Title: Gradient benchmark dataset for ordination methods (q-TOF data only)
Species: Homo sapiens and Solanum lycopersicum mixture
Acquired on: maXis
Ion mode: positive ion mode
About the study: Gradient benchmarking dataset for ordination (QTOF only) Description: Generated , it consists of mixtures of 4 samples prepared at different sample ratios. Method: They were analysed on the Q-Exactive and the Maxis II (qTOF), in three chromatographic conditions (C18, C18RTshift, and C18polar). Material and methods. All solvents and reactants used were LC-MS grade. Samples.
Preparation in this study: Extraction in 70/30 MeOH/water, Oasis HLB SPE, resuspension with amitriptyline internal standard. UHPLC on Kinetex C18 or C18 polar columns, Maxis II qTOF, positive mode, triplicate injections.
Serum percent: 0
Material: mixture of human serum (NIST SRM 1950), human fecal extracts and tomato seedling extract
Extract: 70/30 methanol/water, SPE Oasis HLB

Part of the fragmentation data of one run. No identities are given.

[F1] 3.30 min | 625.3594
622.028:100 623.031:31 540.005:15 468.248:11 477.990:6 344.172:6 593.333:6 558.015:5 469.251:4 541.009:4 393.970:4 475.993:4 455.987:3 413.977:3 415.971:2 331.954:2 594.334:2 343.163:2 301.155:2 478.991:2 351.960:2 559.021:2 476.995:1 289.944:1 457.986:1

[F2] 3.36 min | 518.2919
398.341:100 518.292:45 399.340:10 180.105:9 284.109:7 396.197:7 271.141:6 272.156:6 247.085:6 173.134:5 470.171:5 345.186:5 508.205:5 146.075:5 239.132:5 346.176:5 165.110:5 370.035:5

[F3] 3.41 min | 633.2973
401.138:100 508.209:98 383.127:63 633.292:58 509.210:43 470.261:25 595.350:20 402.140:17 622.031:14 345.181:13 596.340:13 399.094:13 430.330:12 384.128:11 526.214:10 471.271:8 482.229:8 510.215:8 524.176:7 540.014:7 201.124:6 369.153:6 123.041:6 121.061:6 450.186:6 398.109:5 542.290:5 597.340:5

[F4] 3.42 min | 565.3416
300.181:100 299.175:86 565.340:26 301.182:25 441.256:19 424.261:19 547.322:12 563.349:11 422.242:9 563.318:7 442.269:7 425.259:7 145.098:6 408.225:6 258.178:6 298.170:6 137.056:6 423.239:6 421.241:6 440.246:6 129.098:6 349.063:5 169.099:5 214.063:5 503.130:5 151.034:5 126.086:5 189.099:5

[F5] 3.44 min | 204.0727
167.072:100 139.052:70 152.063:48 166.065:46 189.008:39 126.045:29 195.064:28 168.060:27 201.035:27 201.012:23 149.019:21 194.057:20 200.023:18 187.026:17 170.059:15 169.061:15 190.011:15 188.026:15 153.058:15 140.055:14 171.038:14 179.070:14 202.045:14 173.014:13 177.057:12 165.065:12

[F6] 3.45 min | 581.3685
456.285:100 581.366:51 457.287:51 331.199:49 152.106:15 332.202:11 236.109:6 164.112:5 579.344:5 159.090:4 133.059:4 180.099:4 107.050:4 158.992:3 289.192:3 457.199:3 129.101:3 330.188:3 110.070:3 457.164:3 183.149:3 244.091:2 251.086:2 198.098:2 311.133:2 166.089:2 331.130:2

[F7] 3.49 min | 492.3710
474.355:100 299.234:45 472.340:33 475.360:28 317.249:17 492.369:16 161.131:14 173.134:12 456.343:10 281.225:10 428.322:10 427.317:10 473.340:9 128.070:8 255.212:7 476.353:7 109.105:6 256.213:5 396.333:5 177.129:5 121.066:5 198.114:5 164.157:5 225.167:4 321.118:4 282.224:4 454.328:4 84.083:4

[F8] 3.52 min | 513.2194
367.145:100 368.145:29 107.049:17 395.137:12 261.103:11 466.199:8 271.089:7 250.118:7 277.110:6 151.020:6 153.057:5 241.099:5 236.104:5 217.927:5 263.123:5 511.327:4 396.135:4 210.127:4 285.149:4 201.051:4 185.096:4 178.065:4

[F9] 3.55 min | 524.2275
294.112:100 107.049:55 236.106:50 400.154:40 188.070:33 295.114:26 273.159:25 398.242:21 401.160:14 237.110:9 399.246:8 205.097:7 340.131:6 311.136:5 234.091:5 274.162:5 130.066:5 252.101:4 342.136:4 189.074:4 108.054:4 219.068:4 248.108:3 418.184:3 222.089:3 506.200:3 146.060:3 251.123:3

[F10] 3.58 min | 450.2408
430.331:100 431.334:42 325.153:38 128.071:23 255.211:8 326.156:8 273.222:7 432.341:6 161.133:4 140.106:4 156.103:3 310.131:3 450.236:2 256.217:2 429.321:2 147.115:2 251.116:2 433.339:2 162.134:1 100.075:1 383.292:1 133.101:1 431.265:1 129.070:1 164.112:1 324.144:1 412.321:1 110.069:1

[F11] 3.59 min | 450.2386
325.154:100 430.331:53 326.158:22 431.334:19 128.070:7 310.130:6 255.211:5 250.110:5 450.241:4 251.116:4 273.221:4 432.337:4 161.133:3 126.091:3 327.160:3 265.132:2 100.074:2 307.145:2 311.132:2 266.141:1 180.100:1 135.117:1 156.102:1 252.120:1 110.076:1 160.076:1 164.071:1 324.144:1

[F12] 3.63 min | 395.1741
243.087:100 244.093:45 288.122:30 289.124:17 216.076:4 172.091:4 245.098:3 290.125:3 274.107:3 203.029:2 134.094:2 223.091:2 339.217:2 277.101:2 300.064:2 259.060:2 257.047:2 287.119:2 175.032:2 163.073:2 258.121:2 329.178:2 123.044:2 197.073:2 332.997:2 395.179:2 107.081:1 200.033:1

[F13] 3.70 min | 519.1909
519.191:100 473.189:26 367.147:10 474.192:8 400.147:6 413.144:5 107.048:5 368.145:4 354.144:4 475.203:3 252.103:3 517.196:2 175.115:2 401.155:2 475.169:2 217.128:2 172.989:2 369.152:2 394.136:2 135.040:2 435.299:2 148.075:2 340.115:2 239.056:2 137.047:2 261.109:2 502.329:2 98.988:2

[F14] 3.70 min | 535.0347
302.989:100 188.075:53 348.975:44 293.956:21 301.980:15 183.951:12 319.992:12 349.976:10 303.986:10 300.991:9 120.080:8 234.979:7 105.070:7 278.992:6 185.085:6 301.097:6 350.969:6 255.112:6 149.093:6 142.067:6 180.105:5 318.962:5 197.044:5 276.993:5 253.958:5 159.094:5 190.948:5 304.996:5

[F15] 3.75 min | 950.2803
187.106:100 209.089:23 155.067:12 143.120:11 188.115:9 181.101:9 207.112:8 242.186:8 217.084:7 211.143:7 316.155:7 129.104:7 219.063:6 212.135:6 357.175:6 455.297:6 508.174:6 877.036:6 91.056:6 342.205:6

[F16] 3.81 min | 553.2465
553.244:100 511.231:24 255.120:8 145.027:8 188.073:8 551.361:8 204.104:7 229.096:7 402.167:7 114.094:6 536.231:6 178.086:6 225.120:6 495.217:6 465.219:6 126.096:6 147.113:6 267.174:6 310.156:6 95.048:5 275.161:5 398.070:5 551.227:5 285.112:5 300.159:5 376.194:5 315.134:5

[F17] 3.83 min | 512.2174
367.142:100 512.217:44 368.148:38 277.119:9 107.053:9 261.100:9 395.138:9 121.066:8 466.210:7 232.097:6 491.350:6 271.099:6 396.126:6 97.012:6 180.106:6 206.075:5 509.265:5 282.033:5 123.043:5 133.065:4 289.099:4 113.056:4 141.086:4 162.094:4 84.081:4 241.089:4 298.157:4 158.063:4

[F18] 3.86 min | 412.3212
208.033:100 208.059:99 222.052:76 336.081:72 240.059:69 170.060:61 206.037:48 296.087:41 221.056:37 207.039:36 209.064:34 379.122:32 250.045:30 220.052:29 262.043:28 167.007:25 335.087:25 238.063:24 290.041:24 239.067:24 180.039:24 176.034:21 209.035:21 248.045:17 171.061:17 334.085:16 234.049:15 151.011:14

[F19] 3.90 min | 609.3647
484.281:100 359.197:73 609.367:48 180.101:31 485.281:26 360.200:19 358.188:9 166.084:6 486.294:6 181.101:4 303.168:4 484.181:4 317.185:4 499.173:3 126.091:3 301.120:3 301.150:3 168.100:2 468.204:2 267.051:2 339.042:2 508.207:2 360.160:2 342.225:2 343.163:2 84.079:2 466.217:2 467.212:2

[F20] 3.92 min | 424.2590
300.183:100 285.160:25 301.188:25 299.172:17 225.139:12 241.169:9 302.194:4 227.158:4 212.132:3 160.116:3 238.113:3 296.143:3 299.101:3 422.122:3 286.155:3 240.166:3 295.187:2 180.103:2 178.090:2 194.114:2 121.091:2 242.173:2 381.132:2 197.100:2 250.114:2 157.102:2 301.151:2 277.145:2

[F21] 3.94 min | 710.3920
710.391:100 585.309:58 586.312:25 293.128:24 460.223:15 180.103:9 708.390:8 583.353:6 237.100:6 101.064:5 587.327:5 186.119:5 622.049:5 295.160:4 336.175:4 377.171:4 458.273:4 459.213:4 299.138:4 461.223:4 587.232:4 231.094:4 490.179:4 203.102:3 226.182:3 311.149:3 584.354:3 285.086:3

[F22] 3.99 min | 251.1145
182.049:100 134.046:49 165.023:16 183.052:10 194.049:8 184.045:5 149.999:4 152.056:4 109.050:4 167.026:4 135.047:3 107.035:2 140.029:2 166.020:1

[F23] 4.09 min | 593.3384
466.232:100 299.138:38 467.235:33 591.316:26 468.244:24 593.335:19 470.264:15 344.175:13 300.141:11 465.225:8 301.152:8 180.103:7 343.165:7 345.178:7 469.253:5 329.153:5 406.212:5 330.154:4 178.082:3 464.214:3 469.187:3 590.284:2 289.147:2 271.149:2 263.141:2 348.210:2 422.235:2 544.306:2

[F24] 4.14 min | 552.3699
426.274:100 301.189:67 300.181:42 427.277:32 552.362:21 299.175:19 302.192:12 425.265:6 550.346:5 549.343:5 428.282:4 424.259:3 126.090:2 180.103:2 166.086:1 227.154:1 303.188:1 259.179:1 136.112:1

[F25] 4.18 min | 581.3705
424.259:100 422.242:73 300.183:60 423.250:59 425.258:32 549.343:30 299.175:22 547.328:20 301.183:13 550.347:13 257.162:12 394.213:12 548.332:10 329.181:8 245.159:7 258.168:6 155.073:6 408.230:5 350.230:5 273.159:5 289.165:5 285.155:4 426.263:4 259.182:4 286.164:4 197.134:4 484.380:4 303.170:4

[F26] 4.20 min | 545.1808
389.099:100 509.161:69 545.179:32 510.163:32 527.173:31 390.104:24 300.182:22 269.045:21 377.103:20 257.045:20 299.175:18 255.182:17 133.065:15 528.175:13 391.105:10 274.148:10 425.270:9 252.168:9 511.176:8 378.099:8 543.310:7 105.070:7 271.093:7 196.107:7 229.132:6 419.117:5 234.098:5 543.259:5

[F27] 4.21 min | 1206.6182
215.139:100 155.071:33 212.101:22 302.170:20 120.077:18 199.097:14 1206.609:13 109.027:12 141.053:12 173.079:11 185.090:10 216.145:10 142.120:10 325.190:9 1135.232:8 215.107:7 205.108:7 121.081:6 213.109:6 303.175:6 299.077:6 201.074:6 233.161:6 126.054:6 1016.799:6 235.098:6 1134.921:5 204.041:5

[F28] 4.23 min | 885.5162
885.509:100 468.251:46 593.329:37 760.431:29 343.164:27 180.098:13 761.423:12 344.169:10 594.335:10 155.072:8 469.254:8 883.504:7 199.097:7 181.105:7 456.243:7 595.333:6 622.019:6 591.313:6 173.076:5 466.232:4 137.057:4 581.331:4 490.355:4 271.064:4 674.503:4 465.226:4 527.065:4 355.109:4

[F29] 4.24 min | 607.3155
464.217:100 480.128:74 465.224:69 299.137:39 589.300:35 301.154:30 466.227:26 348.209:24 406.210:23 481.135:23 421.233:20 315.050:16 166.083:16 590.308:16 180.101:12 447.216:12 346.191:12 392.200:12 405.207:9 300.140:9 467.229:8 393.202:8 482.142:8 333.179:8 407.214:7 302.157:6 316.052:6 422.234:5

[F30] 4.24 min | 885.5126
885.514:100 593.332:35 468.246:35 760.427:21 180.102:17 594.334:17 469.252:13 761.424:12 343.165:7 457.252:5 470.259:5 883.493:5 760.351:4 581.323:4 582.344:4 591.326:4 456.248:4 635.348:3 466.227:3 635.289:3 181.108:3 633.348:3 883.385:3 210.097:3 467.233:2 750.238:2 456.149:2 344.161:2

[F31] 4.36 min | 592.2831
512.334:100 299.054:58 513.334:34 421.234:32 430.332:23 422.239:23 420.227:22 299.138:21 466.229:20 470.263:15 452.310:14 300.053:13 406.210:10 392.196:10 453.312:8 345.184:8 592.289:8 300.148:7 464.216:7 431.338:6 273.223:6 371.193:6 423.249:6 138.051:5 253.133:5 202.094:5 226.041:5 362.222:5

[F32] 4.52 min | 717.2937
717.293:100 563.261:18 580.270:13 564.270:11 155.070:11 226.146:10 225.137:8 284.094:7 239.149:7 390.217:7 180.084:7 638.305:7 629.252:7 304.090:6 241.132:6 422.239:6 565.276:6 226.117:6 581.273:6 287.003:6 141.053:5 133.052:5 168.099:5 267.072:5 97.101:5 504.263:5 655.280:5

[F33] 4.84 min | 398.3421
398.341:100 98.096:1

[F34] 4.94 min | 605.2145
480.129:100 481.134:31 315.049:13 479.119:7 605.215:6 482.131:6 406.089:6 316.053:3 478.116:2 329.036:2 126.087:2 462.116:2 407.090:2 438.122:2 297.129:1 434.148:1 166.087:1 302.162:1 463.115:1 182.087:1 413.259:1 434.122:1 169.029:1 450.129:1

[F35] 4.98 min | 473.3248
473.327:100 119.086:11 189.122:10 135.120:9 250.174:9 267.124:8 135.078:8 297.123:8 121.101:8 161.096:8 123.047:8 237.151:8 175.148:7 396.323:7 165.091:7 213.162:7 163.147:7 191.141:7 189.167:7 133.098:7 205.158:7 255.120:6 227.180:6 471.296:6 156.075:6 255.171:6 414.336:6 269.072:6

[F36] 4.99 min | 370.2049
132.010:100 310.184:58 86.006:26 264.180:24 109.102:20 146.026:20 370.203:19 324.201:18 189.161:18 311.183:16 119.084:15 247.936:15 206.194:15 265.174:15 137.043:12 221.133:11 131.014:11 111.026:11 105.068:10 101.003:10 223.152:10 161.131:9 174.022:9 192.030:9 204.177:9 139.056:9 135.117:9 126.042:9

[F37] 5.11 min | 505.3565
256.193:100 255.185:70 381.277:22 257.196:19 505.351:16 380.266:14 382.283:11 241.168:9 180.105:3 309.088:3 366.250:2 263.087:2 503.328:2 173.131:2 227.151:2 242.173:2 199.152:2 383.284:2 258.195:2 243.178:2 159.121:2 381.219:2 163.042:1 153.056:1 379.259:1 378.259:1 161.057:1 362.150:1

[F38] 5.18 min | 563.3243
420.230:100 421.237:90 362.223:49 255.150:43 422.242:36 377.242:30 545.314:16 301.157:16 180.099:16 546.315:15 561.338:14 378.254:13 349.210:11 348.212:11 257.165:10 245.127:8 136.116:8 209.086:8 404.228:7 377.202:7 423.248:7 560.344:7 406.215:7 227.117:7 287.142:7 256.153:6 299.180:6 253.131:6

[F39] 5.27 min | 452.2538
160.076:100 161.076:17 325.152:13 180.100:11 145.053:9 168.095:7 253.202:7 211.154:6 132.082:6 326.162:6 171.113:6 251.089:6 158.075:6 105.066:6 241.196:5 109.101:5 237.136:5 147.118:5 215.177:5 150.094:5 290.212:5 159.116:5 173.136:5 131.087:4 198.133:4 283.171:4 147.084:4 265.158:4

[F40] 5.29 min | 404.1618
259.087:100 277.099:88 278.101:18 260.090:16 305.096:9 287.080:8 358.153:8 404.158:7 149.090:5 395.967:4 319.143:4 95.078:4 145.103:4 350.202:3 213.163:3 306.105:3 332.151:3 274.102:3 188.105:3 123.088:3 353.250:3 117.955:3 348.188:3 147.120:3 256.066:3 228.050:3 339.215:3 128.066:3

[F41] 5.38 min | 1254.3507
187.107:100 1254.338:42 155.071:35 129.100:23 499.285:17 209.092:16 316.150:12 1192.313:12 428.244:11 298.142:10 242.190:10 646.348:9 205.106:9 173.085:8 1191.981:7 300.154:7 717.408:7 718.387:6 188.110:6 463.226:6 181.098:6 833.448:6 102.052:5 213.111:5 217.105:5 249.133:5 86.098:5 311.178:5

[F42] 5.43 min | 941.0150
187.107:100 129.102:14 188.110:12 209.092:11 298.142:8 242.187:6 499.286:5 300.153:4 404.145:3 428.249:3 500.285:3 717.384:3 181.093:3 187.073:3 215.140:3 849.408:3 442.229:2 228.130:2 316.153:2 317.158:2 481.280:2 410.241:2 86.095:2 720.349:2 608.276:2 720.386:2 646.359:2 850.396:2

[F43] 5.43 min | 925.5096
187.109:100 155.071:13 209.087:12 129.103:9 499.294:9 922.015:9 188.107:8 465.170:8 242.186:6 923.028:6 463.217:6 298.137:6 181.104:5 500.286:5 706.343:5 244.088:5 180.098:5 612.369:4 357.215:4 316.151:4 183.146:4 243.186:4 612.313:4 300.160:3 357.239:3 112.081:3 136.074:3 410.235:3

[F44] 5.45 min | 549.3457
180.102:100 257.164:32 134.096:13 181.104:12 300.182:10 258.172:6 547.362:6 385.272:5 486.364:5 126.090:5 299.176:5 549.351:4 425.257:4 273.224:4 546.344:3 120.082:3 255.148:3 150.094:3 252.149:3 426.280:3 147.041:3 386.285:3 132.076:3 547.283:3 227.149:3 367.273:2 305.181:2 205.157:2

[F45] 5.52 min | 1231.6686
635.312:100 510.229:52 1231.668:46 636.316:39 155.070:16 511.231:16 456.216:15 367.157:10 349.141:8 633.300:6 637.321:6 457.221:6 191.085:3 385.141:3 634.297:3 213.112:3 180.102:2 466.243:2 940.505:2 217.102:2 368.171:2 331.135:2 403.173:2 619.349:2 199.096:2 637.264:2 156.076:2 205.111:2

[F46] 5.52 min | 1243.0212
187.108:100 651.284:75 129.101:34 155.070:26 1243.004:19 499.288:18 316.153:16 649.290:15 209.090:14 652.287:14 188.110:12 650.281:11 298.140:9 242.190:8 205.108:7 1180.968:7 613.385:7 500.288:7 525.198:6 612.362:5 199.097:5 181.096:5 305.182:5 243.135:5 518.215:5 300.160:4 635.307:4 317.145:4

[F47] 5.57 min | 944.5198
201.123:100 129.100:14 242.185:13 202.130:11 330.171:8 428.250:7 104.071:7 312.150:6 155.067:5 187.106:5 720.354:5 209.097:4 181.091:3 180.099:3 435.214:3 717.396:3 583.284:3 481.283:3 223.103:3 201.082:3 327.207:3 214.118:3 629.353:3 479.182:3 414.306:3 175.111:2 558.295:2 214.105:2

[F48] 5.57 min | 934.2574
187.107:100 129.102:14 209.093:13 188.113:8 499.286:8 298.139:6 242.186:5 86.096:5 102.056:4 181.097:4 720.351:4 316.149:4 612.366:3 155.072:3 849.399:3 300.149:3 785.459:2 350.129:2 428.250:2 84.046:2 410.241:2 240.137:2 195.109:2 143.119:2 130.104:2 215.138:2 592.250:2 466.299:2

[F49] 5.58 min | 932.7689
187.108:100 129.102:14 188.111:12 201.123:9 298.141:9 209.093:8 316.149:8 181.095:7 499.286:7 242.185:5 187.077:4 428.257:4 414.301:3 463.217:3 330.127:3 311.173:3 200.139:3 317.161:3 721.348:3 410.232:3 607.261:2 471.282:2 143.120:2 221.091:2 357.220:2 84.079:2 479.174:2 399.271:2

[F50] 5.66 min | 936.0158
201.124:100 500.216:27 202.121:20 187.106:19 330.165:15 129.101:15 473.131:12 290.079:11 472.228:11 499.290:10 155.070:9 599.282:9 209.085:9 387.135:8 475.137:8 171.112:7 286.150:7 828.395:6 547.244:6 313.218:6 355.195:6 390.222:6 501.217:6 541.335:5 302.059:5 228.138:5 299.140:5 463.206:5

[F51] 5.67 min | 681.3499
378.153:100 243.088:27 379.155:23 377.147:14 244.088:6 563.266:5 303.197:5 564.263:4 380.170:4 378.098:4 215.114:3 245.100:3 267.128:2 337.100:2 270.277:2 288.284:2 253.138:2 247.174:2 274.152:2 299.224:2 240.196:2
